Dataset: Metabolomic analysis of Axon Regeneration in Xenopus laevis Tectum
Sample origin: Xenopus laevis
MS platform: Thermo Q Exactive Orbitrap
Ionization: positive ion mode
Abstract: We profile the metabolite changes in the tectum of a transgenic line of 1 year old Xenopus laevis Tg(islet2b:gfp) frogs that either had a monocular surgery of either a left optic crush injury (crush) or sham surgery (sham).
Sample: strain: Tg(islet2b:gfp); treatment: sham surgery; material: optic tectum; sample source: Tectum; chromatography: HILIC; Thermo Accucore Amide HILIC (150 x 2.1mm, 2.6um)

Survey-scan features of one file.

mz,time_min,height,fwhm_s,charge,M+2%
87.399,3.43,8.7e4,14,-,-
674.437,3.43,7.4e4,29,-,-
774.598,3.43,7.2e4,16,-,-
81.729,3.43,7.0e4,17,-,-
81.617,3.43,6.6e4,23,-,-
83.074,3.43,5.8e4,20,-,-
78.503,3.43,5.7e4,15,-,-
79.840,3.43,5.6e4,7,-,-
715.471,3.43,5.4e4,10,-,-
183.136,3.43,5.3e4,16,-,-
87.623,3.43,5.2e4,8,-,-
678.504,3.43,5.1e4,16,-,-
719.539,3.45,5.8e4,17,-,-
794.566,3.47,4.1e4,7,-,-
124.076,3.48,5.6e4,31,-,-
70.066,3.48,4.8e4,17,-,-
648.421,3.50,1.2e5,21,-,-
634.405,3.50,9.4e4,27,-,-
749.612,3.50,9.1e4,23,-,-
83.069,3.52,9.0e4,23,-,-
599.377,3.52,8.6e4,20,2,-
676.453,3.52,7.9e4,31,-,-
318.278,3.52,6.5e4,12,-,-
82.731,3.52,4.3e4,6,-,-
293.287,3.53,6.7e4,6,-,-
164.143,3.53,6.0e4,13,-,-
136.075,3.53,4.9e4,16,-,-
678.468,3.55,8.2e4,22,-,-
85.040,3.55,5.6e4,124,-,-
200.165,3.57,3.1e5,27,-,-
195.149,3.57,2.9e5,30,-,-
464.312,3.57,2.6e5,15,1,-
621.391,3.57,1.6e5,25,2,-
184.169,3.57,1.4e5,13,-,-
643.404,3.57,1.3e5,20,-,-
902.572,3.57,1.2e5,16,1,-
178.133,3.57,1.0e5,22,-,-
740.484,3.57,9.3e4,28,-,-
636.457,3.57,9.1e4,19,-,-
623.409,3.57,8.9e4,20,-,-
530.322,3.57,8.6e4,14,-,-
216.195,3.57,8.1e4,34,-,-
577.365,3.57,7.6e4,21,-,-
244.226,3.57,7.5e4,13,-,-
714.468,3.57,7.3e4,31,-,-
188.164,3.57,6.6e4,67,-,-
904.587,3.57,6.5e4,21,-,-
529.310,3.57,6.1e4,19,-,-
312.361,3.57,5.1e4,10,-,-
115.075,3.57,4.5e4,15,-,-
219.148,3.59,3.3e5,26,-,-
142.122,3.59,1.4e5,49,-,-
504.297,3.59,9.5e4,20,-,-
680.477,3.59,6.4e4,7,-,-
184.072,3.59,5.7e4,9,-,-
146.081,3.59,5.6e4,16,-,-
330.299,3.59,4.8e4,7,-,-
304.247,3.60,7.0e4,31,-,-
134.081,3.62,3.1e5,29,-,-
179.040,3.62,1.4e5,7,-,-
177.043,3.62,1.1e5,25,-,-
480.307,3.66,2.9e5,25,-,-
144.138,3.66,1.7e5,44,-,-
101.107,3.66,1.4e5,42,-,-
220.152,3.66,6.4e4,17,-,-
206.138,3.67,1.1e5,82,-,-
643.905,3.67,8.5e4,23,-,-
163.122,3.67,5.2e4,22,-,-
775.544,3.67,4.9e4,9,-,-
172.152,3.67,4.7e4,12,-,-
76.076,3.67,3.9e4,5,-,-
528.307,3.71,2.1e5,18,-,-
482.322,3.71,2.1e5,25,1,-
665.417,3.71,1.6e5,12,2,-
236.150,3.71,1.5e5,31,-,-
452.275,3.71,1.0e5,17,-,-
555.362,3.71,9.1e4,30,-,-
478.291,3.71,8.9e4,41,-,-
274.200,3.71,3.7e4,5,-,-
454.291,3.73,1.8e5,22,-,-
687.430,3.73,1.6e5,20,2,-
210.148,3.73,1.4e5,31,-,-
83.086,3.73,1.1e5,39,-,-
731.604,3.73,1.0e5,29,-,-
732.459,3.73,7.1e4,20,-,-
101.109,3.73,6.2e4,25,-,-
330.299,3.73,5.7e4,7,-,-
834.525,3.73,4.3e4,9,-,-
126.127,3.76,1.2e5,42,-,-
703.572,3.76,9.2e4,27,-,-
570.354,3.78,2.4e5,31,-,-
709.443,3.78,2.0e5,26,2,-
142.142,3.78,1.7e5,42,-,-
731.456,3.78,1.6e5,32,2,-
753.469,3.78,1.5e5,29,-,-
100.110,3.78,1.2e5,9,-,-
210.159,3.78,7.4e4,43,-,-
128.143,3.78,7.3e4,55,-,-
481.310,3.78,7.0e4,28,-,-
174.112,3.78,5.7e4,29,-,-
570.344,3.80,2.3e5,23,-,-
522.999,3.80,6.7e4,4,-,-
335.245,3.81,6.4e4,12,-,-
837.544,3.83,2.2e5,31,1,-
754.472,3.83,5.1e4,13,-,-
137.065,3.83,4.1e4,10,-,-
193.133,3.85,1.5e5,52,-,-
378.197,3.85,1.1e5,38,-,-
571.357,3.85,1.0e5,22,-,-
303.291,3.85,7.5e4,24,-,-
138.112,3.85,6.4e4,70,-,-
176.128,3.85,6.0e4,64,-,-
572.369,3.85,5.9e4,15,-,-
111.055,3.85,5.4e4,24,-,-
157.122,3.85,3.5e4,9,-,-
469.310,3.87,5.0e4,9,-,-
115.050,3.87,4.9e4,23,-,-
136.075,3.87,4.4e4,12,-,-
87.707,3.87,3.9e4,10,-,-
524.369,3.88,4.3e5,28,1,-
155.117,3.88,3.6e5,43,-,-
622.406,3.88,2.9e5,21,-,-
143.117,3.88,2.9e5,40,-,-
184.073,3.88,1.5e5,25,-,-
508.338,3.88,1.5e5,27,-,-
580.359,3.88,1.4e5,19,-,-
508.374,3.88,1.4e5,18,-,-
797.495,3.88,1.3e5,15,2,-
546.344,3.88,1.3e5,20,-,-
546.353,3.88,1.2e5,24,-,-
594.374,3.88,9.6e4,24,-,-
226.128,3.88,8.5e4,48,-,-
128.107,3.88,7.6e4,35,-,-
284.322,3.88,7.4e4,23,-,-
157.097,3.88,6.2e4,8,-,-
714.468,3.88,5.7e4,4,-,-
538.009,3.88,5.3e4,6,-,-
134.081,3.90,4.0e5,6,-,-
167.154,3.90,3.4e5,4,-,-
90.055,3.90,1.2e5,37,-,-
196.144,3.90,1.1e5,22,-,-
343.294,3.90,7.9e4,52,-,-
126.091,3.90,7.2e4,20,-,-
138.042,3.90,6.5e4,17,-,-
150.091,3.90,5.7e4,13,-,-
293.287,3.90,4.9e4,15,-,-
212.985,3.90,4.8e4,4,-,-
314.145,3.90,4.8e4,15,-,-
110.060,3.90,4.7e4,24,-,-
72.081,3.92,4.0e5,71,-,-
152.056,3.92,2.7e5,22,-,-
94.065,3.92,2.3e5,67,-,-
127.123,3.92,1.5e5,48,-,-
166.122,3.92,1.0e5,25,-,-
252.143,3.92,8.3e4,38,-,-
518.322,3.92,7.6e4,26,-,-
820.010,3.92,7.1e4,20,-,-
157.133,3.92,6.5e4,71,-,-
164.143,3.92,6.1e4,13,-,-
197.113,3.92,5.8e4,17,-,-
211.173,3.92,4.7e4,15,-,-
80.050,3.94,3.4e5,192,-,-
775.482,3.94,1.2e5,26,-,-
294.226,3.94,7.4e4,67,-,-
170.117,3.94,4.0e4,15,-,-
88.112,3.95,1.7e5,44,-,-
753.971,3.95,1.1e5,30,-,-
384.177,3.95,5.2e4,9,-,-
620.390,3.97,1.9e5,21,-,-
651.440,3.97,1.9e5,21,-,-
412.208,3.97,1.3e5,26,-,-
680.478,3.97,1.3e5,9,-,-
492.307,3.97,1.3e5,25,-,-
566.343,3.97,1.0e5,23,-,-
819.508,3.97,9.6e4,23,-,-
708.509,3.97,9.6e4,12,-,-
678.468,3.97,8.4e4,22,-,-
676.452,3.97,7.0e4,13,-,-
319.294,3.97,6.5e4,29,-,-
582.035,3.97,5.6e4,21,-,-
577.412,3.97,5.6e4,9,-,-
110.071,3.97,4.6e4,5,-,-
106.046,3.97,4.6e4,8,-,-
819.606,3.97,4.2e4,9,-,-
468.307,3.99,2.3e5,24,-,-
315.263,3.99,1.1e5,22,-,-
841.521,3.99,9.7e4,24,2,-
674.437,3.99,5.7e4,8,-,-
198.112,4.01,8.1e4,19,-,-
863.534,4.01,7.9e4,29,-,-
537.674,4.01,7.3e4,9,-,-
886.049,4.01,6.5e4,20,-,-
208.154,4.02,2.7e5,150,-,-
211.143,4.02,5.8e4,19,-,-
110.096,4.02,5.5e4,22,-,-
115.075,4.02,5.3e4,17,-,-
531.289,4.02,4.9e4,8,-,-
159.157,4.04,3.2e5,22,-,-
170.128,4.04,2.0e5,23,-,-
73.077,4.04,8.9e4,51,-,-
345.310,4.04,8.4e4,26,-,-
552.350,4.04,7.4e4,19,-,-
361.364,4.04,6.9e4,21,-,-
191.154,4.04,6.8e4,40,-,-
276.252,4.04,6.7e4,74,-,-
316.320,4.04,6.4e4,14,-,-
225.159,4.04,6.2e4,37,-,-
610.370,4.04,6.2e4,19,-,-
165.138,4.04,6.0e4,45,-,-
393.284,4.04,5.9e4,7,-,-
182.138,4.04,5.8e4,61,-,-
179.063,4.04,5.3e4,7,-,-
555.289,4.04,4.8e4,8,-,-
119.144,4.06,7.1e4,58,-,-
309.245,4.06,7.0e4,54,-,-
184.144,4.06,6.9e4,25,-,-
98.080,4.06,5.6e4,35,-,-
117.110,4.06,5.1e4,10,-,-
207.158,4.06,4.7e4,9,-,-
162.076,4.06,4.3e4,18,-,-
167.154,4.08,3.3e5,5,-,-
190.143,4.08,1.1e5,74,-,-
885.547,4.08,7.1e4,31,-,-
182.128,4.09,2.4e5,25,-,-
240.180,4.09,2.3e5,51,-,-
135.114,4.09,1.4e5,15,-,-
317.279,4.09,1.2e5,23,-,-
775.984,4.09,1.1e5,31,-,-
153.138,4.09,1.0e5,16,-,-
350.325,4.09,8.1e4,55,-,-
611.051,4.09,6.5e4,15,-,-
126.110,4.09,6.5e4,67,-,-
203.177,4.09,6.4e4,12,-,-
328.232,4.09,6.2e4,21,-,-
100.114,4.09,6.0e4,5,-,-
432.237,4.09,6.0e4,9,-,-
244.226,4.09,5.2e4,20,-,-
141.102,4.11,3.9e5,41,-,-
135.015,4.11,2.2e5,16,-,-
130.097,4.11,2.2e5,16,-,-
344.227,4.11,1.8e5,28,-,-
159.112,4.11,1.7e5,23,-,-
158.117,4.11,1.6e5,42,-,-
153.102,4.11,1.5e5,29,-,-
127.086,4.11,1.4e5,52,-,-
172.169,4.11,1.1e5,15,-,-
178.122,4.11,9.8e4,54,-,-
206.174,4.11,9.5e4,25,-,-
202.184,4.11,8.7e4,8,-,-
444.330,4.11,8.1e4,32,-,-
864.036,4.11,7.9e4,25,-,-
233.200,4.11,6.7e4,15,-,-
177.138,4.11,6.4e4,10,-,-
552.684,4.11,5.4e4,8,-,-
85.076,4.13,1.6e5,17,-,-
99.092,4.13,1.3e5,21,-,-
721.504,4.13,1.0e5,13,1,-
554.391,4.13,9.0e4,8,-,-
346.309,4.13,7.8e4,17,-,-
572.296,4.13,7.7e4,22,-,-
567.025,4.13,7.3e4,19,-,-
522.317,4.13,6.8e4,22,-,-
552.375,4.15,7.4e4,9,-,-
580.406,4.15,7.2e4,8,-,-
172.133,4.15,6.2e4,70,-,-
790.604,4.15,6.2e4,16,-,-
126.066,4.15,5.8e4,35,-,-
818.635,4.15,5.3e4,12,-,-
158.128,4.15,4.5e4,6,-,-
160.133,4.16,2.1e5,31,-,-
195.098,4.16,1.7e5,13,-,-
322.240,4.16,1.5e5,13,-,-
295.128,4.16,1.3e5,12,-,-
439.328,4.16,7.6e4,8,-,-
457.293,4.16,7.2e4,29,-,-
152.107,4.16,7.2e4,40,-,-
246.186,4.16,6.3e4,12,-,-
218.186,4.16,6.0e4,16,-,-
731.958,4.16,5.3e4,8,-,-
312.289,4.16,3.9e4,6,-,-
296.209,4.18,4.2e5,10,1,35
115.087,4.18,2.3e5,37,-,-
165.025,4.18,1.2e5,14,-,-
581.701,4.18,7.9e4,7,-,-
546.281,4.18,5.5e4,14,-,-
188.164,4.18,4.6e4,26,-,-
173.128,4.18,4.1e4,12,-,-
578.904,4.20,1.2e5,17,-,-
114.104,4.20,6.5e4,17,-,-
154.122,4.20,6.2e4,44,-,-
212.152,4.20,5.8e4,20,-,-
123.091,4.22,1.2e5,25,-,-
200.165,4.22,6.4e4,23,-,-
117.113,4.23,3.9e5,24,-,-
154.093,4.23,6.7e4,19,-,-
95.062,4.23,6.6e4,5,-,-
83.069,4.25,1.0e5,5,-,-
164.143,4.27,7.1e4,59,-,-
342.211,4.27,5.5e4,26,-,-
115.075,4.27,4.5e4,26,-,-
106.046,4.27,4.4e4,5,-,-
132.080,4.29,1.3e5,64,-,-
87.056,4.29,1.3e5,52,-,-
70.066,4.29,9.0e4,61,-,-
111.055,4.29,4.4e4,9,-,-
286.237,4.29,3.9e4,16,-,-
83.056,4.30,2.0e5,13,-,-
150.077,4.32,9.7e4,7,-,-
140.094,4.32,4.7e4,15,-,-
230.164,4.32,4.5e4,8,-,-
89.098,4.34,6.2e4,43,-,-
427.244,4.35,1.6e5,15,-,-
154.097,4.35,5.9e4,32,-,-
199.001,4.37,2.8e5,28,-,-
191.127,4.37,1.2e5,64,-,-
200.996,4.37,1.1e5,26,-,-
116.071,4.37,9.3e4,85,-,-
240.027,4.37,7.2e4,16,-,-
86.060,4.37,6.5e4,30,-,-
179.148,4.37,6.4e4,25,-,-
141.113,4.37,5.8e4,48,-,-
215.983,4.37,4.9e4,8,-,-
150.112,4.39,1.0e5,77,-,-
164.091,4.39,9.4e4,59,-,-
146.081,4.39,7.4e4,69,-,-
211.173,4.39,5.9e4,46,-,-
181.988,4.39,4.6e4,8,-,-
254.159,4.41,4.2e5,29,1,-
168.113,4.41,4.0e5,41,-,-
155.087,4.41,3.9e5,24,-,-
131.081,4.41,3.3e5,24,-,-
296.242,4.41,2.5e5,43,-,-
168.126,4.41,1.8e5,25,-,-
246.169,4.41,1.6e5,13,-,-
130.122,4.41,1.4e5,37,-,-
109.076,4.41,1.3e5,48,-,-
352.181,4.41,1.2e5,10,-,-
384.771,4.41,1.2e5,9,-,-
224.175,4.41,1.1e5,15,-,-
477.307,4.41,1.1e5,8,-,-
150.077,4.41,1.0e5,12,-,-
585.372,4.41,9.7e4,6,-,-
276.216,4.41,7.7e4,20,-,-
529.383,4.41,7.5e4,15,-,-
114.104,4.41,6.5e4,18,-,-
314.180,4.41,6.4e4,21,-,-
167.117,4.41,6.3e4,18,-,-
114.103,4.41,6.3e4,23,-,-
174.148,4.41,6.2e4,37,-,-
174.112,4.41,6.0e4,8,-,-
282.190,4.41,6.0e4,14,-,-
135.091,4.41,5.5e4,19,-,-
709.443,4.41,5.2e4,9,-,-
768.534,4.41,4.5e4,9,-,-
236.148,4.41,4.5e4,26,-,-
137.107,4.41,3.9e4,17,-,-
300.201,4.42,2.5e5,14,-,-
237.030,4.42,1.8e5,22,-,-
160.096,4.42,1.8e5,19,-,-
388.253,4.42,1.6e5,14,-,-
254.140,4.42,1.5e5,7,-,-
441.331,4.42,1.4e5,12,-,-
165.050,4.42,1.3e5,12,-,-
578.904,4.42,1.1e5,15,-,-
326.073,4.42,1.1e5,10,-,-
564.888,4.42,1.0e5,10,-,-
171.112,4.42,9.8e4,16,-,-
206.077,4.42,9.1e4,14,-,-
554.904,4.42,9.0e4,16,-,-
125.071,4.42,8.9e4,63,-,-
138.091,4.42,8.1e4,39,-,-
473.263,4.42,7.2e4,28,-,-
565.360,4.42,6.3e4,10,-,-
170.123,4.42,6.1e4,21,-,-
208.039,4.42,5.4e4,14,-,-
312.216,4.42,5.3e4,12,-,-
623.409,4.42,5.3e4,7,-,-
793.554,4.42,5.3e4,7,-,-
322.294,4.42,4.8e4,42,-,-
194.146,4.42,4.5e4,14,-,-
300.277,4.44,6.0e4,10,-,-
154.977,4.44,4.4e4,15,-,-
208.117,4.46,4.0e5,18,-,-
194.138,4.46,3.9e4,21,-,-
157.097,4.48,2.5e5,17,-,-
178.107,4.48,2.1e5,38,-,-
278.232,4.48,1.9e5,45,-,-
236.129,4.48,1.7e5,14,-,-
278.066,4.48,1.7e5,5,-,-
296.209,4.48,1.7e5,4,-,-
221.169,4.48,1.7e5,10,-,-
200.022,4.48,1.6e5,22,-,-
169.133,4.48,1.5e5,18,-,-
225.071,4.48,1.3e5,15,-,-
243.684,4.48,1.2e5,8,-,-
169.097,4.48,9.3e4,10,-,-
260.043,4.48,8.8e4,20,-,-
312.058,4.48,7.4e4,13,-,-
252.188,4.48,7.1e4,67,-,-
212.140,4.48,6.8e4,18,-,-
